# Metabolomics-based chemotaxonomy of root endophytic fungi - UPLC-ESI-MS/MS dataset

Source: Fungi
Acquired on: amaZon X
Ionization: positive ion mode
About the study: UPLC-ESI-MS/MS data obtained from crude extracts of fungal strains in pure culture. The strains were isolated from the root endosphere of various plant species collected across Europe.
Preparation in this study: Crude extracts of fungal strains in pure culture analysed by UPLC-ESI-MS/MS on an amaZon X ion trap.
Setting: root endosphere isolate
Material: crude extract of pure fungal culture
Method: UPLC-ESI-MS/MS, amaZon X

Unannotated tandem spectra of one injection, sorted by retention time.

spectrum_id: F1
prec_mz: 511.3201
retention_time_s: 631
ms2:
  163.059: 142
  171.012: 72
  181.088: 654
  182.101: 68
  187.141: 37
  215.145: 34
  221.059: 49
  227.112: 40
  229.203: 30
  239.081: 111
  243.041: 33
  253.172: 55
  267.139: 44
  295.171: 276
  296.154: 40
  311.053: 31
  313.168: 583
  314.155: 161
  317.142: 33
  331.120: 58
  333.233: 32
  345.057: 55
  413.093: 34
  418.898: 46
  419.232: 149
  420.064: 34
  437.186: 147
  438.235: 40
  475.223: 139
  476.308: 56
  492.183: 36
  492.838: 90
  493.227: 999
  494.256: 260
  502.599: 73
  504.145: 104

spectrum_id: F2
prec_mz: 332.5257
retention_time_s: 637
ms2:
  133.127: 27
  136.147: 15
  159.025: 11
  173.097: 21
  211.100: 15
  213.142: 13
  217.141: 16
  219.116: 10
  226.134: 20
  227.102: 19
  228.865: 10
  233.092: 14
  240.238: 999
  241.257: 165
  253.030: 25
  255.211: 12
  267.155: 37
  271.179: 38
  272.956: 11
  277.179: 21
  285.087: 15
  295.149: 70
  296.289: 36
  308.902: 16
  313.175: 342
  314.163: 87

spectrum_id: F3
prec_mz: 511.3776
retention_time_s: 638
ms2:
  163.051: 150
  181.048: 463
  182.063: 68
  210.967: 48
  213.130: 52
  227.149: 42
  233.038: 43
  235.063: 45
  239.097: 64
  241.106: 53
  267.173: 73
  293.194: 46
  295.154: 210
  296.184: 57
  313.248: 227
  314.158: 53
  327.095: 46
  331.164: 46
  351.144: 41
  411.048: 43
  413.145: 44
  419.197: 95
  420.252: 71
  437.294: 90
  454.284: 43
  464.290: 73
  475.243: 251
  476.228: 84
  491.272: 110
  492.001: 56
  492.290: 180
  493.220: 999
  494.224: 173
  495.173: 145
  495.347: 47
  502.687: 40

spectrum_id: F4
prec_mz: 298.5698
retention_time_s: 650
ms2:
  121.084: 11
  123.087: 12
  130.053: 31
  139.178: 15
  167.085: 13
  179.990: 23
  183.094: 999
  184.059: 84
  185.202: 21
  186.053: 17
  237.271: 15
  238.053: 28
  239.147: 27
  244.209: 15
  251.114: 21
  261.093: 49
  261.224: 17
  262.178: 28
  263.147: 11
  269.303: 13
  279.181: 678
  280.094: 125
  281.021: 10
  296.804: 10

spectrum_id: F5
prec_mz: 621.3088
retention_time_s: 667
ms2:
  221.061: 24
  239.135: 25
  267.028: 15
  293.206: 20
  307.116: 236
  308.116: 45
  365.145: 38
  378.168: 13
  380.404: 51
  381.269: 16
  439.388: 48
  440.273: 14
  455.273: 18
  467.401: 15
  493.207: 25
  499.350: 999
  500.327: 477
  501.267: 70
  502.259: 17
  539.309: 90
  540.276: 54
  541.301: 18
  542.411: 20
  575.079: 24
  576.355: 19
  583.386: 15
  585.328: 56
  586.316: 21
  587.274: 13
  601.173: 38
  602.215: 31
  603.262: 66
  603.540: 24
  603.985: 17
  604.300: 32
  619.245: 557

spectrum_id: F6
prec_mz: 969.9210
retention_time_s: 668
ms2:
  414.144: 11
  498.099: 18
  510.196: 12
  533.228: 44
  543.157: 40
  544.159: 12
  561.213: 513
  562.192: 93
  579.165: 999
  580.138: 145
  735.313: 22
  905.025: 10
  934.400: 15
  949.508: 14
  950.524: 12
  951.438: 114
  952.494: 81
  963.368: 57
  964.360: 28
  967.852: 10

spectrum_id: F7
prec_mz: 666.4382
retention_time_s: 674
ms2:
  184.042: 999
  184.978: 54
  293.209: 17
  328.334: 23
  332.116: 21
  397.303: 19
  403.741: 15
  410.178: 18
  428.116: 24
  467.241: 27
  479.272: 27
  497.437: 22
  517.210: 15
  519.315: 47
  525.178: 16
  537.116: 17
  543.321: 108
  544.334: 244
  545.337: 71
  546.233: 31
  562.141: 14
  583.401: 17
  584.477: 23
  585.397: 17
  603.402: 16
  604.459: 16
  608.296: 16
  622.393: 24
  629.237: 58
  636.303: 15
  646.211: 34
  646.874: 18
  647.173: 39
  649.353: 42
  650.355: 22
  664.354: 235

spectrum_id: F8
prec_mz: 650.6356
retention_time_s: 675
ms2:
  234.027: 12
  236.065: 999
  237.113: 47
  238.061: 59
  266.058: 13
  272.093: 16
  294.165: 145
  329.303: 12
  463.143: 27
  478.334: 17
  480.053: 13
  505.344: 29
  509.350: 17
  532.491: 12
  548.411: 44
  549.390: 37
  551.317: 12
  561.304: 13
  570.741: 22
  571.182: 10
  586.241: 44
  604.215: 25
  604.450: 19
  605.362: 26
  606.415: 12
  613.599: 11
  615.274: 20
  615.591: 14
  623.258: 11
  631.328: 13
  632.450: 54
  633.425: 49
  634.357: 23
  639.616: 19

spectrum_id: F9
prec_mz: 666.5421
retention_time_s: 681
ms2:
  184.033: 666
  205.116: 75
  395.148: 130
  410.182: 219
  478.311: 187
  527.016: 98
  531.173: 83
  534.250: 259
  535.270: 146
  543.409: 276
  544.363: 302
  545.374: 263
  550.210: 83
  551.327: 74
  552.092: 134
  560.215: 87
  562.183: 177
  565.042: 83
  566.968: 82
  578.083: 76
  603.124: 84
  608.341: 185
  621.106: 75
  629.015: 89
  630.977: 78
  646.054: 80
  646.355: 340
  647.060: 397
  647.348: 260
  648.099: 240
  648.476: 149
  649.101: 155
  649.365: 135
  650.302: 110
  656.085: 86
  664.357: 999

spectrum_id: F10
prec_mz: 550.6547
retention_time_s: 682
ms2:
  167.050: 42
  171.022: 24
  236.053: 999
  237.045: 128
  237.981: 123
  248.115: 25
  273.159: 25
  294.139: 104
  295.029: 52
  343.142: 25
  349.928: 23
  375.805: 30
  377.179: 31
  393.174: 59
  405.269: 57
  419.199: 23
  420.179: 30
  440.086: 31
  448.330: 20
  453.147: 20
  461.099: 24
  463.198: 32
  465.117: 88
  465.271: 23
  503.182: 45
  504.007: 36
  504.431: 35
  506.260: 21
  508.396: 21
  522.279: 31
  531.005: 44
  531.307: 37
  532.314: 121
  533.138: 84
  533.350: 48
  534.061: 33

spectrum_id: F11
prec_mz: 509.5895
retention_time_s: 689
ms2:
  270.994: 26
  289.158: 20
  325.146: 16
  327.218: 34
  328.236: 27
  337.160: 22
  349.155: 21
  351.175: 21
  365.147: 22
  367.198: 20
  372.091: 21
  377.253: 18
  379.259: 19
  391.193: 20
  405.301: 18
  417.266: 26
  427.310: 25
  433.231: 27
  435.219: 57
  445.265: 110
  446.308: 39
  447.329: 58
  448.233: 24
  451.222: 20
  455.235: 43
  456.250: 25
  463.276: 85
  464.284: 40
  465.275: 27
  473.268: 356
  474.236: 153
  475.301: 25
  490.259: 83
  491.266: 999
  492.282: 266
  493.265: 37

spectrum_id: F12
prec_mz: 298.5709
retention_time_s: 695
ms2:
  163.115: 225
  173.021: 438
  179.177: 511
  186.208: 287
  192.022: 608
  201.022: 910
  218.804: 604
  219.024: 282
  222.084: 636
  225.085: 943
  230.146: 287
  236.178: 301
  241.022: 430
  243.147: 843
  245.303: 397
  251.241: 242
  253.173: 720
  256.271: 337
  257.273: 216
  263.090: 999
  269.116: 712
  270.084: 277
  278.803: 299
  279.065: 275
  279.286: 229
  279.775: 231
  280.781: 331
  281.064: 845
  282.240: 399
  286.210: 384
  288.123: 463
